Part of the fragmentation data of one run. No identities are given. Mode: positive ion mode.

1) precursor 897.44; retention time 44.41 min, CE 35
strong (>30%): 869.53 798.35 669.36
medium (5-30%): 880.52 879.61 878.82
weak (<5%): 874.78 861.16 853.46 852.62 851.05 847.77 826.38 783.48 782.71 781.42 780.50 770.33 768.25 723.51 571.35 343.22

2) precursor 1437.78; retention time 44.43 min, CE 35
strong (>30%): 1420.76 1037.68
medium (5-30%): 1419.58 1401.87 1291.60 1273.48 1237.64 1150.59 1020.57 1019.68 891.44 810.62 699.47
weak (<5%): 1408.87 1402.84 1324.79 996.33 940.56 874.51 873.50 827.45 711.36

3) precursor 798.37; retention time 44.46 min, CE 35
strong (>30%): 669.43
medium (5-30%): 781.46 780.24 770.40
weak (<5%): 763.50 762.41 754.37 753.44 738.66 726.59 684.07 670.36 652.26 651.37 597.49 571.46 554.40 472.30 466.22 456.23 343.13 327.24

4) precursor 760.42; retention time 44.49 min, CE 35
strong (>30%): 742.24 673.16
medium (5-30%): 743.44 741.31 740.19 732.37 725.22 724.03 715.96 714.18 698.28 665.77 647.12 645.63 629.24 560.26 447.06 446.40 429.07
weak (<5%): 559.66 491.04 384.28

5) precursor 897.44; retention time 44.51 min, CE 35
strong (>30%): 869.49 798.34 669.33
medium (5-30%): 879.61 878.76
weak (<5%): 880.60 877.73 860.71 858.77 853.59 852.58 839.38 783.26 782.50 781.38 780.42 770.37 768.42 723.57 597.48 554.37 343.24

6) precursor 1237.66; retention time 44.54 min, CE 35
strong (>30%): 1090.53 1037.52
medium (5-30%): 1220.48 1219.59 1218.63 1192.77 1192.04 1091.57 1073.59 1020.48 1019.51 1006.42 992.67 991.49 892.38 891.64 860.58 810.52 761.31 699.43 648.28 571.40

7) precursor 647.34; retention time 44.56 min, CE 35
strong (>30%): 630.27 629.22 628.41 534.09
medium (5-30%): 637.80 619.30 611.26 610.13 603.13 602.27 601.34 600.63 582.66 564.54 560.18 559.00 554.01 553.02 542.21 532.86 516.11 511.04

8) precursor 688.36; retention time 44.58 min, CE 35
strong (>30%): 670.45 669.83
medium (5-30%): 679.15 671.46 668.32 653.29 652.04 644.01 642.88 641.64 629.10 593.98 573.86 559.33 488.38 375.31
weak (<5%): 665.82 656.84 542.20 525.35 524.31 358.22

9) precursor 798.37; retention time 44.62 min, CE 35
strong (>30%): 669.37
medium (5-30%): 781.42 780.36 770.44
weak (<5%): 779.40 763.54 761.85 754.48 753.39 726.40 710.49 683.73 670.36 659.25 652.50 651.39 597.50 571.47 472.26 456.14 343.21 327.25

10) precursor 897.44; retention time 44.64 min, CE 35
strong (>30%): 869.43 798.45 669.40
medium (5-30%): 879.62 878.74
weak (<5%): 880.51 877.96 874.81 866.61 860.90 853.69 852.52 850.44 832.30 826.54 782.77 780.30 775.17 770.53 768.35 571.47 343.15

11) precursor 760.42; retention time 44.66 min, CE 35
strong (>30%): 742.43 673.18
medium (5-30%): 743.68 741.70 739.97 729.00 724.75 723.87 715.38 714.28 674.48 666.86 665.86 647.28 646.00 629.35 628.73 560.30 559.53 446.95 429.13 384.16

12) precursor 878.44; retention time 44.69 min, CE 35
strong (>30%): 861.44 860.52 850.49 765.53
medium (5-30%): 859.68 849.78 843.52 842.44 841.73 833.48 832.61 779.43 764.87 763.33 761.39 748.50 741.55 692.41 664.39 650.48 579.34 551.28

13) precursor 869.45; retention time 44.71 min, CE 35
strong (>30%): 798.39 669.43
medium (5-30%): 852.43 851.68 850.96 849.98 839.58 833.28 822.70 723.41
weak (<5%): 848.59 812.13 774.98 770.39 754.97 733.01 728.22 693.67 668.81 624.39 597.47 343.28

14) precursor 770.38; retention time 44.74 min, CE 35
strong (>30%): 669.35
medium (5-30%): 751.86
weak (<5%): 760.62 753.43 752.64 741.56 740.47 733.73 687.27 655.77 597.39 343.29

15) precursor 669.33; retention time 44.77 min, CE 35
strong (>30%): 652.30 597.48
medium (5-30%): 651.17 641.42 639.44 635.36 634.44 624.50 571.34 554.43 466.22 343.13 327.26
weak (<5%): 650.26 647.01 627.31 610.40 609.45 607.32 567.34 553.33 458.31

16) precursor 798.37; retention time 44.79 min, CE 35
strong (>30%): 770.50 669.38
medium (5-30%): 781.43 780.44 779.68
weak (<5%): 763.40 754.35 753.33 751.89 738.77 726.47 683.71 670.48 659.24 652.40 651.35 597.42 571.45 472.34 456.31 343.19 327.24

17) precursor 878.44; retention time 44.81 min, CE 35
strong (>30%): 861.41 860.46 859.60 850.57 765.41
medium (5-30%): 849.75 843.38 842.26 841.53 833.43 832.14 779.44 764.67 763.66 761.48 749.42 747.48 692.47 664.38 650.34 579.48 551.35

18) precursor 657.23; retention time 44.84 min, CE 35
strong (>30%): 639.14 638.35 366.12 204.12
medium (5-30%): 647.68 639.77 636.95 635.92 629.38 621.23 613.18 611.58 610.75 597.99 597.09 594.49 563.95 563.09 542.50 521.11 292.02 274.17

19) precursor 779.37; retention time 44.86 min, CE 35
strong (>30%): 762.38 761.39 760.43 751.43 742.33 666.28 664.52
medium (5-30%): 759.72 744.44 743.30 734.38 733.34 665.28 648.40 647.38 646.65 642.46 591.15 551.21 534.25 480.35 437.11

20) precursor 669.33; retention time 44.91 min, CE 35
strong (>30%): 652.36 597.40 343.22
medium (5-30%): 651.36 650.45 641.40 639.38 635.39 634.34 627.40 625.37 624.46 610.42 571.35 567.36 554.39 553.33 466.26 458.37 327.17 326.34
weak (<5%): 457.33

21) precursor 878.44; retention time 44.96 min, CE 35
strong (>30%): 861.60 860.62 850.46 765.42
medium (5-30%): 859.68 849.75 843.43 842.33 833.53 832.66 779.47 778.81 764.77 763.58 762.48 761.42 749.42 692.50 664.46 650.37 551.32 480.21

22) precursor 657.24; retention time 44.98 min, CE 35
strong (>30%): 639.23 638.39 366.02
medium (5-30%): 648.34 640.34 637.37 635.73 629.50 628.49 621.31 620.62 614.12 613.37 612.43 610.47 595.08 562.89 542.94 521.22 291.99 274.06 204.03

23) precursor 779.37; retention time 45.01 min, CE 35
strong (>30%): 762.39 761.39 760.40 751.47 666.43 664.42 551.24
medium (5-30%): 750.84 744.32 743.35 742.33 734.43 733.50 665.79 648.39 647.35 636.41 619.33 591.24 534.27 480.35 437.16

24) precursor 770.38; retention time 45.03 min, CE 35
strong (>30%): 669.39
medium (5-30%): 752.07
weak (<5%): 753.36 751.12 750.15 740.26 734.12 725.90 723.55 710.66 676.52 668.79 597.42 343.18

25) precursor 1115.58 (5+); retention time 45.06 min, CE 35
strong (>30%): 1103.31 1099.40
medium (5-30%): 1446.35 1445.53 1343.57 1286.14 1285.42 1257.49 1256.86 1241.14 1229.01 1212.93 1200.33 1184.03 1175.19 1159.33 1094.67 1056.19 1039.90 964.19 942.86 932.52

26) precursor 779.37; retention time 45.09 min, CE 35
strong (>30%): 762.48 761.60 751.33 666.36 664.34 551.30
medium (5-30%): 760.69 744.38 743.49 734.45 733.76 665.41 649.37 648.34 647.38 646.35 619.35 591.24 534.27 533.44 480.22 437.16

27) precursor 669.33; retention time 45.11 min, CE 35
strong (>30%): 652.33 651.31 597.40 343.29
medium (5-30%): 650.50 641.47 639.40 635.40 634.42 627.32 625.30 624.36 610.41 609.35 574.97 571.37 554.43 553.32 466.38 458.30 327.28 326.35

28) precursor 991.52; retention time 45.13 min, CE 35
strong (>30%): 974.51 973.57 972.73 963.56 878.54
medium (5-30%): 962.80 956.51 955.59 946.53 892.54 877.69 876.45 862.62 861.50 860.53 859.71 805.21 777.49 764.43 761.38 664.45 551.31

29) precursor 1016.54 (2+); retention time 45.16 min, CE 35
strong (>30%): 985.23 984.62
medium (5-30%): 1201.77 1045.66 976.33 959.30 932.66 927.35 844.67 812.72
weak (<5%): 1202.89 1100.57 999.50 998.73 987.48 975.53 950.33 923.45 845.62 835.89 758.43 756.21

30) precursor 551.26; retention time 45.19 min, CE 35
strong (>30%): 534.29 533.26
medium (5-30%): 532.38 523.41 516.22 515.27 506.32 438.35 437.18 363.19 347.26 252.09
weak (<5%): 522.77 507.29 505.32 488.25 480.31 456.96 409.23 381.23 365.28 324.31

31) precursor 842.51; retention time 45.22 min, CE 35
strong (>30%): 825.57 824.59 823.88 387.31
medium (5-30%): 810.64 807.58 805.93 797.13 795.87 782.88 727.82 700.28 668.53 555.29 537.31 510.35 502.36 485.43 456.20 438.10 411.13 357.06

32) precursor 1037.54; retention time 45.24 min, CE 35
strong (>30%): 1020.60 1019.74 1018.84 891.43 810.35 699.37
medium (5-30%): 1002.62 909.58 874.53 873.58 863.50 846.45 827.53 809.35 728.45 711.33 683.36 682.32 664.23 614.43 571.27 424.12

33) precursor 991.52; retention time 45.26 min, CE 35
strong (>30%): 974.65 973.53 963.52 878.63 877.98
medium (5-30%): 972.57 962.90 956.59 946.55 945.35 892.63 876.65 862.61 861.58 860.52 805.39 779.45 777.48 763.59 761.38 664.39 551.42

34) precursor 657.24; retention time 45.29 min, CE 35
strong (>30%): 639.53 638.70 366.29 203.99
medium (5-30%): 647.59 640.59 637.95 636.79 635.81 621.40 620.67 619.49 613.31 612.42 611.47 601.43 596.88 563.01 542.85 365.68 292.04 274.18

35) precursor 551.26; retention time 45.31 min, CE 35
strong (>30%): 534.32 533.51 532.67 523.26
medium (5-30%): 542.10 530.82 516.23 515.01 507.37 506.35 505.07 456.99 438.23 437.24 419.20 381.37 363.14 347.31 324.24 252.15 249.15
weak (<5%): 466.16

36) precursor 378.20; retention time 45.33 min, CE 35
strong (>30%): 265.00
medium (5-30%): 361.05 360.09 359.35 333.00 262.15 237.17
weak (<5%): 358.02 350.24 342.94 341.93 336.82 335.03 334.17 263.18 245.06

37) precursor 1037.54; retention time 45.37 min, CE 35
strong (>30%): 1020.65 1019.61 891.42 810.52 699.36 571.41
medium (5-30%): 1018.72 1002.58 909.31 874.52 873.48 863.53 856.39 809.56 728.39 716.20 711.25 682.40 664.44 614.39 553.33 339.12

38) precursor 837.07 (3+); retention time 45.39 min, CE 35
strong (>30%): 1099.37 1063.48 998.83 934.84 760.68
medium (5-30%): 1149.84 1149.10 1098.54 1067.35 1054.27 990.70 964.56 825.45 819.60 818.66 817.33 799.07 796.91 766.71 754.74 689.32 262.17

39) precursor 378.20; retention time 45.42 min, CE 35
strong (>30%): 264.94
medium (5-30%): 361.01 360.03 359.22 333.12 262.10 237.08
weak (<5%): 377.95 350.08 337.11 336.32 334.94 334.10 332.24 263.20 254.17

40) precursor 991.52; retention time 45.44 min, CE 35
strong (>30%): 974.56 973.61 972.80 963.51 946.53 878.46
medium (5-30%): 976.19 962.79 956.58 955.67 945.41 892.50 877.70 876.51 861.39 860.39 805.57 777.52 764.34 761.47 664.37 551.25

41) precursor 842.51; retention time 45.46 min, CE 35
strong (>30%): 825.45 824.53 823.78 387.30
medium (5-30%): 822.14 807.71 806.93 805.95 803.64 798.51 795.97 788.28 782.81 781.35 778.92 727.89 584.46 569.09 555.23 502.20 456.16 357.07

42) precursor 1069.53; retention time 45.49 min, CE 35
strong (>30%): 1051.65 1041.61 1025.53 669.43
medium (5-30%): 1052.58 1051.03 1039.69 1024.80 1023.55 998.73 997.65 980.56 954.46
weak (<5%): 1048.87 1047.18 1034.56 1033.58 1011.70 1007.99 996.79 940.35 936.88

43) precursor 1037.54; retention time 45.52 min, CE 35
strong (>30%): 1020.53 1019.43 891.40 810.38 699.46
medium (5-30%): 1016.36 1002.61 950.46 923.15 909.44 874.49 873.45 856.31 809.56 728.41 716.28 711.41 682.37 664.35 614.43 571.40 339.23

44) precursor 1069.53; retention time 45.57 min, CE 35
strong (>30%): 1051.65 1041.57 1025.45 669.41
medium (5-30%): 1052.64 1050.85 1034.31 1023.67 998.67 997.76 980.64 954.54
weak (<5%): 1054.42 1048.91 1046.92 1039.61 1007.43 960.00 952.87 940.65 932.45 798.39

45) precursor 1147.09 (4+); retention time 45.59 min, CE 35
strong (>30%): 1131.09 1126.64
medium (5-30%): 1448.74 1445.95 1440.40 1413.93 1364.65 1332.59 1256.15 1133.54 1129.98 1129.25 1128.59 1122.40 1113.86 1045.81 958.04 951.03 932.55 927.33 845.42 758.48

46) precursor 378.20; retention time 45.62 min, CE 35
strong (>30%): 360.06 264.95
medium (5-30%): 361.05 359.24 333.07 262.13 237.11
weak (<5%): 368.40 357.92 350.16 349.25 343.21 342.21 341.36 337.13 335.03 334.14 332.43 317.27 263.19 254.21 175.04

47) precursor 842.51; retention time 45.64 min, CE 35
strong (>30%): 825.39 824.56 823.82 387.22
medium (5-30%): 832.77 826.49 820.01 819.20 807.41 806.57 798.37 797.11 795.97 788.32 785.09 758.26 741.59 728.96 728.03 662.97 637.38 555.29

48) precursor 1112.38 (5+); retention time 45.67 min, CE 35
strong (>30%): 1438.06 1282.02 1225.31 1196.11 958.90
medium (5-30%): 1438.93 1344.18 1334.66 1253.95 1253.31 1251.46 1221.08 1201.97 1197.09 1171.84 1171.15 1053.75 1053.02 1049.84 1045.64 951.46 932.58

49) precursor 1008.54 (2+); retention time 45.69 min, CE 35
strong (>30%): 1201.79 1045.62 971.59 951.40 932.52 837.21 836.56
medium (5-30%): 1314.77 1202.78 1171.49 1085.68 1084.64 1046.66 992.17 991.31 990.40 972.57 942.89 933.53 845.53 780.29 758.43

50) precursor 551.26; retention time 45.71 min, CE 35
strong (>30%): 534.21 533.20
medium (5-30%): 523.26 516.30 506.19 438.25 437.36 363.16 347.25 324.23 252.07
weak (<5%): 515.41 480.24 422.27 419.23 414.20 409.34 381.14 365.08 306.10 267.13 249.05

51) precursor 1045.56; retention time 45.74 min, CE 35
strong (>30%): 1028.59 1027.59 1015.61
medium (5-30%): 1026.94 1010.67 1009.65 1001.37 997.46 983.68 827.47 758.41 698.28 521.36
weak (<5%): 980.56 931.45 861.30 810.40 809.24 749.61 566.43 549.35 503.44

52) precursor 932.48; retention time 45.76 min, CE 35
strong (>30%): 915.52 914.48 902.54 888.46
medium (5-30%): 917.33 913.34 897.56 896.64 885.61 884.53 870.54 845.45 780.45 758.43 741.51 698.48 539.25 521.20
weak (<5%): 898.57 827.56 503.21 497.32

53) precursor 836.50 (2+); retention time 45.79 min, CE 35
strong (>30%): 1201.73 1046.68 1045.64 933.60 932.53 827.80 818.81 758.43 740.61 714.77 627.44
medium (5-30%): 1202.80 914.55 896.56 819.66 759.50 741.62 658.64 657.94 628.45 602.14 601.39

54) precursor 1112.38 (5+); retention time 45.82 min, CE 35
strong (>30%): 1437.99 1281.72 1253.13 1225.01 1201.56 1196.21 1052.99
medium (5-30%): 1438.99 1343.58 1258.53 1251.04 1220.90 1171.54 1170.76 1049.31 1045.69 959.58 958.76 952.82 951.84 951.00 932.54

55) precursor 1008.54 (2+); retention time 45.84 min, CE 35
strong (>30%): 1201.72 1084.55 1045.61 971.50 951.72 951.07 932.47 836.68 758.50
medium (5-30%): 1427.79 1314.81 1202.80 1171.59 1046.65 991.33 972.51 942.85 933.48 845.46 827.77 780.25 714.62

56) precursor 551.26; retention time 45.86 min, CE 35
strong (>30%): 534.32 533.55 523.21
medium (5-30%): 532.68 516.26 506.25 438.17 437.22 365.20 363.17 347.27 252.09 249.10
weak (<5%): 515.24 505.13 419.20 409.22 381.26 346.53 324.24 306.18 267.08

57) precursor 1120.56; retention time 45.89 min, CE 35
strong (>30%): 1103.55 1102.63 1092.53 1007.46
medium (5-30%): 1101.85 1085.57 1084.85 1075.51 1021.72 1006.60 991.69 989.47 973.49 906.47 893.57 892.42 878.59 860.34 821.47 793.35 779.46 765.23

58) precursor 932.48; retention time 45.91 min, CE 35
strong (>30%): 915.55 914.67 913.95 902.65 888.44
medium (5-30%): 919.70 918.68 909.78 909.03 902.03 898.46 897.50 896.44 885.60 884.54 870.37 827.46 758.51 741.53 740.66 698.53 521.32

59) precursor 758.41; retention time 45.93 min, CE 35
strong (>30%): 741.50 740.67 739.93 714.37
medium (5-30%): 728.40 724.52 723.48 722.45 706.45 698.47 696.55 680.34 601.36 584.34 567.41 566.43 548.29 480.26 479.36 433.99 383.02 359.14

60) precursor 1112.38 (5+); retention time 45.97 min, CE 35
strong (>30%): 1437.62 1343.81 1334.79 1282.00 1281.35 1253.15 1251.19 1225.23 1224.51 1220.69 1201.51 1196.33 1171.21 1143.12 1053.25 1045.73 959.09 953.24 951.31 932.50 836.91
medium (5-30%): 1429.59

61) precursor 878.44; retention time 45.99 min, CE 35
strong (>30%): 861.43 860.58 850.45 765.35
medium (5-30%): 859.86 843.48 833.43 832.58 779.36 763.47 761.43 749.45 748.40 747.32 741.29 692.40 666.35 664.40 650.41 579.46 551.32 480.31

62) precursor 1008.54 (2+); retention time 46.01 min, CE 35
strong (>30%): 1201.72 1084.56 1045.67 971.59 951.76 951.07 932.59 836.82
medium (5-30%): 1314.81 1202.76 1171.65 1046.66 992.25 991.41 990.57 972.65 942.35 933.57 845.48 780.37 758.43 601.61

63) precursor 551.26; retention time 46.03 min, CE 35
strong (>30%): 534.28 533.20
medium (5-30%): 523.24 516.23 506.24 438.23 437.33 363.12 347.26 252.11
weak (<5%): 515.18 507.19 505.21 466.21 419.14 409.33 381.36 365.25 324.08 306.25 267.12 249.05

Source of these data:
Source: Homo sapiens
Mass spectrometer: Thermo LTQ XL
Sample: method: gel loaded with 175ug_Peptide; fraction: gel slice 6; treatment: exercise on treadmill; material: sweat; chromatography: Reversed phase; Easy-Spray PepMap 50µm x 150µm, 100Å, 2µm
Data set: The in-gel proteomic characterization of exercise-induced sweat - (part III)
